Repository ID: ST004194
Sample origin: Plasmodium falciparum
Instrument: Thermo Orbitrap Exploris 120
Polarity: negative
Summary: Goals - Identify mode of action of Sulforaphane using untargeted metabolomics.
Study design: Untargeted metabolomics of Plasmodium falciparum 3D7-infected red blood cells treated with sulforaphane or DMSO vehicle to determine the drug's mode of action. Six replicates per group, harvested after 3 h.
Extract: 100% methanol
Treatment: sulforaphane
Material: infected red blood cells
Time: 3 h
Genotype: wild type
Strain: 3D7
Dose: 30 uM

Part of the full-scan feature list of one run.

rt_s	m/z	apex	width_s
869	790.508	9.7e4	28
869	874.555	8.6e4	23
869	130.975	8.5e4	21
869	662.619	7.6e4	25
870	436.774	6.0e5	32
870	536.730	2.7e5	31
870	156.913	2.0e5	18
870	568.652	1.8e5	26
870	254.872	1.8e5	20
870	594.663	1.5e5	23
870	643.641	1.3e5	19
870	850.510	1.3e5	26
870	260.906	1.2e5	19
870	744.597	1.1e5	20
870	570.650	1.0e5	26
870	675.642	1.0e5	26
870	240.857	9.3e4	19
870	863.532	9.1e4	17
870	516.681	8.4e4	31
870	320.062	7.7e4	7
870	96.989	7.7e4	22
870	626.662	7.5e4	12
870	932.489	7.4e4	5
870	1026.378	7.3e4	26
870	338.815	2.9e5	26
870	74.968	2.0e5	24
870	750.554	1.7e5	27
870	695.618	1.2e5	13
870	392.784	1.0e5	26
870	645.640	1.0e5	22
870	794.575	9.6e4	23
870	1028.376	9.1e4	25
870	844.553	8.6e4	18
870	177.931	8.2e4	18
870	724.620	7.6e4	15
870	378.769	7.6e4	30
870	782.553	7.4e4	17
870	793.577	7.3e4	13
870	296.824	7.0e4	23
871	514.683	3.8e5	30
871	652.596	1.9e5	29
871	752.552	1.4e5	26
871	663.619	1.3e5	16
871	210.882	1.3e5	23
871	914.509	1.1e5	20
871	788.510	1.0e5	28
871	926.422	8.3e4	24
871	725.619	7.7e4	26
871	743.597	7.1e4	21
871	990.421	6.9e4	23
872	574.686	3.3e5	29
872	712.598	2.8e5	26
872	676.641	2.4e5	29
872	119.002	1.3e5	26
872	538.728	1.2e5	31
872	625.663	1.1e5	29
873	763.575	1.1e5	17
873	776.597	8.7e4	22
873	762.575	7.2e4	25
873	882.510	7.1e4	20
874	162.947	2.1e5	30
874	912.510	8.3e4	17
875	576.684	1.6e5	30
875	890.465	1.4e5	26
875	524.708	1.0e5	24
875	813.554	9.7e4	19
875	451.308	7.0e4	38
876	694.619	1.4e5	25
876	852.508	1.2e5	27
877	888.466	1.6e5	26
877	224.166	1.5e5	59
877	595.662	7.2e4	25
881	226.164	3.6e5	112
883	93.020	6.8e4	7
892	358.799	2.4e5	17
892	294.851	7.8e4	13
893	360.797	8.1e4	15
894	276.854	2.9e5	16
894	516.331	1.4e5	27
896	220.887	3.2e5	17
896	308.154	7.4e4	18
897	342.825	8.6e4	13
897	254.863	8.3e4	19
898	172.958	3.8e5	7
898	260.880	1.1e5	14
898	611.403	1.0e5	68
900	307.151	5.6e5	18
900	490.306	1.4e5	37
900	172.917	7.3e4	22
902	195.906	2.9e5	4
902	117.929	1.6e5	6
902	192.911	8.9e4	5
902	118.918	7.4e4	21
903	204.913	7.3e4	17
904	166.054	2.9e5	51
904	195.051	8.2e4	19
906	165.041	1.6e5	20
906	547.317	7.2e4	25
907	172.958	5.3e5	14
907	191.020	3.3e5	15
907	478.791	7.2e4	7
908	154.947	8.6e4	27
908	548.312	7.1e4	21
909	74.994	1.4e5	56
909	398.824	1.2e5	8
911	165.019	5.3e5	162
911	115.004	1.5e5	93
911	173.045	1.0e5	30
911	175.025	8.3e4	22
912	203.056	6.6e4	131
913	340.840	2.8e5	7
913	356.814	1.1e5	8
914	362.822	7.0e4	8
918	569.265	6.9e5	9
919	166.984	2.9e5	30
919	583.419	7.0e4	6
920	131.083	4.1e5	7
920	165.041	1.4e5	17
920	263.097	7.0e4	7
923	71.014	9.6e4	282
924	117.929	1.7e5	23
924	121.041	1.5e5	38
924	147.030	1.1e5	63
925	195.906	5.9e5	17
925	276.847	2.7e5	10
925	272.883	2.4e5	17
925	149.009	2.2e5	12
925	196.976	2.1e5	7
925	192.911	1.8e5	13
925	111.009	1.7e5	12
925	143.916	1.7e5	18
925	216.854	1.4e5	4
925	358.850	1.1e5	11
925	294.831	1.0e5	4
925	196.903	8.8e4	12
925	114.934	7.8e4	22
925	249.876	3.0e5	8
925	196.895	2.6e5	7
925	260.867	2.0e5	8
925	276.839	1.4e5	11
925	274.872	1.3e5	7
925	129.019	8.5e4	81
925	196.885	7.0e4	6
926	549.296	3.5e5	7
926	500.773	3.5e5	7
926	298.858	2.5e5	6
926	174.937	1.9e5	6
926	268.856	1.8e5	6
926	278.872	1.7e5	10
926	257.865	1.6e5	8
926	282.855	1.6e5	11
926	394.846	1.4e5	6
926	338.816	1.1e5	5
926	376.836	9.9e4	6
926	516.747	9.7e4	7
926	500.760	9.1e4	7
926	469.186	7.8e4	6
926	483.202	7.6e4	6
926	152.986	7.2e4	9
926	138.932	7.0e4	8
927	522.755	1.2e5	7
927	298.829	1.0e5	12
927	252.915	8.9e4	6
927	279.847	7.4e4	8
928	300.854	1.1e5	12
928	118.942	1.1e5	8
928	271.858	8.7e4	9
928	88.988	7.6e4	18
928	264.952	6.7e4	40
930	306.076	2.1e5	48
937	112.937	7.5e4	12
938	172.958	6.5e5	8
939	263.097	3.1e5	27
944	795.434	7.4e4	9
944	485.160	6.7e4	4
946	515.328	2.1e5	23
947	169.098	2.7e5	27
947	597.435	2.3e5	12
947	371.266	1.1e5	11
947	185.091	9.9e4	12
947	331.184	9.6e4	8
948	319.063	6.9e5	9
948	313.186	1.6e5	11
948	219.066	1.3e5	13
948	313.089	1.1e5	9
948	265.057	8.9e4	12
948	740.495	8.7e4	12
948	243.081	7.2e4	15
949	170.082	7.8e4	165
950	224.165	8.5e4	35
950	93.020	6.8e4	12
950	203.089	1.9e5	13
950	128.035	1.7e5	159
950	453.336	9.2e4	17
956	165.041	1.3e5	17
965	90.971	2.2e5	166
966	195.906	4.2e5	13
966	272.883	2.3e5	7
966	117.929	2.0e5	4
966	114.934	7.6e4	4
